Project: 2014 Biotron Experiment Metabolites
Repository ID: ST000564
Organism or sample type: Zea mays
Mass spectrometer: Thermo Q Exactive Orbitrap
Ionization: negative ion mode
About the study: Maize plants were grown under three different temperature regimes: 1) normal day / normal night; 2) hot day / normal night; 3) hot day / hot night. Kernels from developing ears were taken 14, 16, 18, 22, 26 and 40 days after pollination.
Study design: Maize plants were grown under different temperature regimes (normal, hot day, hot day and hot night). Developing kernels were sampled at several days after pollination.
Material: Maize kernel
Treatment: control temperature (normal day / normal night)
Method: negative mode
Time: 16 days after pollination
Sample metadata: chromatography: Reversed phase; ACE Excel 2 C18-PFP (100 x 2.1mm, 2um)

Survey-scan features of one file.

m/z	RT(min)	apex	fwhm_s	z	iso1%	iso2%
112.9896	1.17	3.9e4	4	-	-	-
566.0985	1.17	3.7e4	10	-	-	-
88.0036	1.18	1.1e5	59	-	-	-
222.9099	1.18	3.4e4	6	-	-	-
405.0788	1.18	3.2e4	9	-	-	-
173.0087	1.19	3.4e5	17	-	-	-
322.0448	1.19	2.2e5	15	-	-	-
347.0218	1.19	2.1e5	8	-	-	-
176.9782	1.19	1.5e5	23	-	-	-
559.0818	1.19	1.0e5	7	-	-	-
751.2070	1.19	1.0e5	6	-	-	-
110.0247	1.19	7.6e4	51	-	-	-
582.0264	1.19	3.8e4	13	-	-	-
131.0462	1.19	3.4e4	4	-	-	-
565.0981	1.20	2.0e5	9	-	-	-
409.0963	1.20	1.1e5	8	-	-	-
687.1262	1.20	9.8e4	12	-	-	-
112.0039	1.20	9.4e4	57	-	-	-
769.1367	1.20	8.7e4	6	-	-	-
790.1225	1.20	7.9e4	7	-	-	-
821.1416	1.20	7.9e4	9	-	-	-
502.0605	1.20	7.0e4	10	-	-	-
230.9816	1.20	4.7e4	6	-	-	-
194.1029	1.20	2.7e4	11	-	-	-
456.1065	1.21	2.3e5	10	1	30	-
471.0729	1.21	1.6e5	10	-	-	-
141.0193	1.21	1.6e5	86	-	-	-
123.0090	1.21	1.3e5	69	-	-	-
311.0508	1.21	1.1e5	13	-	-	-
529.0490	1.21	7.7e4	15	-	-	-
126.0198	1.21	5.6e4	3	-	-	-
88.0398	1.21	2.9e4	12	-	-	-
172.0620	1.21	2.8e4	11	-	-	-
103.0036	1.23	2.4e5	15	-	-	-
154.9961	1.23	2.0e5	25	-	-	-
92.0066	1.23	1.6e5	20	-	-	-
517.0732	1.23	7.2e4	7	-	-	-
499.0918	1.23	7.0e4	6	-	-	-
189.0405	1.23	4.8e4	8	-	-	-
523.0896	1.24	2.0e5	11	-	-	-
332.0312	1.24	1.6e5	12	-	-	-
433.1087	1.24	1.0e5	10	-	-	-
271.9412	1.24	7.4e4	3	-	-	-
259.0077	1.24	7.3e4	6	-	-	-
481.9771	1.24	6.4e4	21	-	-	-
499.1263	1.24	6.2e4	7	-	-	-
230.0354	1.24	5.3e4	3	-	-	-
302.9967	1.24	4.7e4	5	-	-	-
149.0088	1.25	1.3e5	8	-	-	-
445.0719	1.25	7.1e4	9	-	-	-
342.9372	1.25	5.3e4	5	-	-	-
187.0355	1.26	3.0e5	24	-	-	-
232.9382	1.26	1.3e5	20	-	-	-
294.9726	1.26	6.8e4	6	-	-	-
441.0334	1.26	6.5e4	8	-	-	-
279.0362	1.26	6.3e4	8	-	-	-
145.0509	1.26	4.0e4	9	-	-	-
585.1296	1.27	1.4e5	10	-	-	-
127.0041	1.27	6.6e4	47	-	-	-
428.0279	1.27	6.2e4	8	-	-	-
610.0563	1.27	5.1e4	11	-	-	-
362.9660	1.27	4.8e4	9	-	-	-
102.0274	1.27	4.1e4	6	-	-	-
524.0927	1.27	2.5e4	13	-	-	-
310.9991	1.28	2.5e5	21	-	-	-
301.0183	1.28	6.5e4	15	-	-	-
273.0032	1.28	5.3e4	8	-	-	-
211.0015	1.28	4.3e4	4	-	-	-
509.0189	1.28	3.8e4	5	-	-	-
208.9835	1.28	3.6e4	9	-	-	-
82.9713	1.28	3.6e4	4	-	-	-
373.0383	1.29	2.3e5	7	-	-	-
245.0279	1.29	2.0e5	11	-	-	-
353.0092	1.29	1.6e5	9	-	-	-
317.0310	1.29	1.4e5	11	-	-	-
287.0383	1.29	1.1e5	6	-	-	-
332.9804	1.29	8.3e4	17	-	-	-
448.0044	1.29	8.3e4	24	-	-	-
232.9836	1.29	8.1e4	5	-	-	-
326.9647	1.29	7.0e4	13	-	-	-
142.9985	1.29	5.6e4	14	-	-	-
352.9632	1.29	5.2e4	5	-	-	-
269.0880	1.29	5.0e4	11	-	-	-
146.0176	1.29	4.4e4	15	-	-	-
217.0160	1.29	3.6e4	5	-	-	-
487.0313	1.29	3.5e4	10	-	-	-
110.0358	1.29	3.1e4	10	-	-	-
351.0574	1.31	3.0e5	6	-	-	-
174.0169	1.31	2.7e5	10	-	-	-
287.0016	1.31	2.3e5	9	-	-	-
231.0314	1.31	1.8e5	9	-	-	-
304.9816	1.31	1.3e5	11	-	-	-
274.9487	1.31	8.7e4	5	-	-	-
522.0867	1.31	6.6e4	9	-	-	-
238.9956	1.31	5.3e4	8	-	-	-
139.0151	1.31	4.0e4	9	-	-	-
350.9513	1.31	3.9e4	8	-	-	-
91.0279	1.31	3.6e4	9	-	-	-
333.0321	1.31	3.5e4	6	-	-	-
196.9570	1.31	3.5e4	8	-	-	-
543.0238	1.31	3.4e4	4	-	-	-
371.1185	1.32	1.2e5	10	-	-	-
218.9818	1.32	1.0e5	9	-	-	-
272.9906	1.32	9.1e4	11	-	-	-
194.9406	1.32	8.2e4	16	-	-	-
372.9697	1.32	4.4e4	9	-	-	-
494.0105	1.32	4.0e4	4	-	-	-
316.0350	1.32	3.9e4	6	-	-	-
601.0074	1.32	3.8e4	26	-	-	-
286.9692	1.32	3.6e4	7	-	-	-
268.9403	1.32	3.1e4	6	-	-	-
147.0300	1.33	1.7e5	20	-	-	-
521.0421	1.33	1.7e5	5	-	-	-
604.0705	1.33	1.5e5	14	1	21	-
90.0272	1.33	1.2e5	11	-	-	-
356.9685	1.33	4.4e4	16	-	-	-
158.0461	1.33	4.3e4	12	-	-	-
267.0099	1.33	4.1e4	7	-	-	-
216.9393	1.33	4.0e4	13	-	-	-
131.0461	1.33	3.6e4	11	-	-	-
262.9727	1.33	3.5e4	9	-	-	-
294.9857	1.33	3.1e4	8	-	-	-
413.0224	1.34	2.8e5	6	-	-	-
435.0042	1.34	2.4e5	6	1	11	-
421.0011	1.34	1.6e5	10	-	-	-
647.0592	1.34	1.6e5	4	1	21	-
501.0115	1.34	9.4e4	6	-	-	-
219.0150	1.34	8.7e4	18	-	-	-
442.9805	1.34	8.0e4	6	-	-	-
424.9761	1.34	7.5e4	35	-	-	-
188.9487	1.34	4.4e4	4	-	-	-
380.9873	1.34	4.3e4	6	-	-	-
134.9936	1.34	4.2e4	6	-	-	-
224.9990	1.34	4.1e4	6	-	-	-
515.0563	1.34	3.4e4	9	-	-	-
385.0287	1.34	3.4e4	6	-	-	-
495.0032	1.34	3.4e4	4	-	-	-
345.0098	1.36	2.2e5	6	-	-	-
412.9983	1.36	2.1e5	7	-	-	-
78.9583	1.36	1.1e5	36	-	-	-
669.0490	1.36	8.4e4	4	-	-	-
587.0280	1.36	6.5e4	26	-	-	-
797.1868	1.36	6.3e4	7	-	-	-
452.9862	1.36	5.1e4	6	-	-	-
670.0923	1.36	5.1e4	6	-	-	-
406.9827	1.36	4.9e4	6	-	-	-
474.9665	1.36	4.7e4	5	-	-	-
422.9537	1.36	3.4e4	10	-	-	-
158.0147	1.36	3.4e4	9	-	-	-
480.9839	1.36	2.9e4	6	-	-	-
325.1139	1.36	2.7e4	14	-	-	-
216.9664	1.37	3.1e5	23	1	5	-
217.0832	1.37	2.6e5	6	-	-	-
629.0989	1.37	9.0e4	6	-	-	-
275.0886	1.37	6.2e4	6	-	-	-
239.0641	1.37	5.4e4	5	-	-	-
430.9618	1.37	5.1e4	4	-	-	-
238.9572	1.37	5.1e4	20	-	-	-
222.0807	1.37	4.8e4	9	-	-	-
580.0292	1.37	4.3e4	9	-	-	-
188.0562	1.37	4.1e4	4	-	-	-
394.9519	1.37	3.1e4	13	-	-	-
206.9677	1.37	2.9e4	7	-	-	-
352.9411	1.38	4.8e4	14	-	-	-
463.9983	1.38	3.7e4	19	-	-	-
218.0665	1.38	3.0e4	9	-	-	-
213.0009	1.39	5.5e4	17	-	-	-
234.9823	1.39	3.7e4	15	-	-	-
223.9874	1.39	3.5e4	15	-	-	-
194.9884	1.39	3.2e4	19	-	-	-
220.0455	1.39	3.1e4	6	-	-	-
146.0277	1.39	2.7e4	4	-	-	-
571.1223	1.40	7.1e4	7	-	-	-
509.1285	1.40	6.8e4	8	-	-	-
629.1512	1.40	5.8e4	8	-	-	-
166.9962	1.40	5.7e4	8	-	-	-
649.1805	1.40	4.5e4	16	-	-	-
114.0027	1.40	2.8e4	5	-	-	-
563.1478	1.41	1.6e5	7	1	25	-
473.1491	1.41	1.5e5	7	1	24	-
607.1735	1.41	1.5e5	7	1	26	-
266.9731	1.41	7.9e4	14	-	-	-
274.9548	1.41	4.6e4	12	-	-	-
300.9268	1.41	4.3e4	16	-	-	-
492.9644	1.41	2.4e4	11	-	-	-
187.1084	1.42	3.3e5	8	1	8	-
587.1422	1.42	2.4e5	7	1	24	-
284.9533	1.42	1.5e5	20	-	-	-
208.9366	1.42	5.1e4	26	-	-	-
216.9287	1.42	3.1e4	32	-	-	-
231.0982	1.42	2.9e4	8	-	-	-
567.0504	1.42	2.4e4	10	-	-	-
290.9713	1.44	1.4e5	17	-	-	-
255.0960	1.44	6.7e4	8	-	-	-
219.0513	1.44	5.8e4	10	-	-	-
212.9544	1.44	4.5e4	15	-	-	-
655.1287	1.44	4.3e4	11	-	-	-
130.0145	1.44	3.2e4	20	-	-	-
511.1248	1.44	2.5e4	4	-	-	-
515.9948	1.44	2.3e4	9	-	-	-
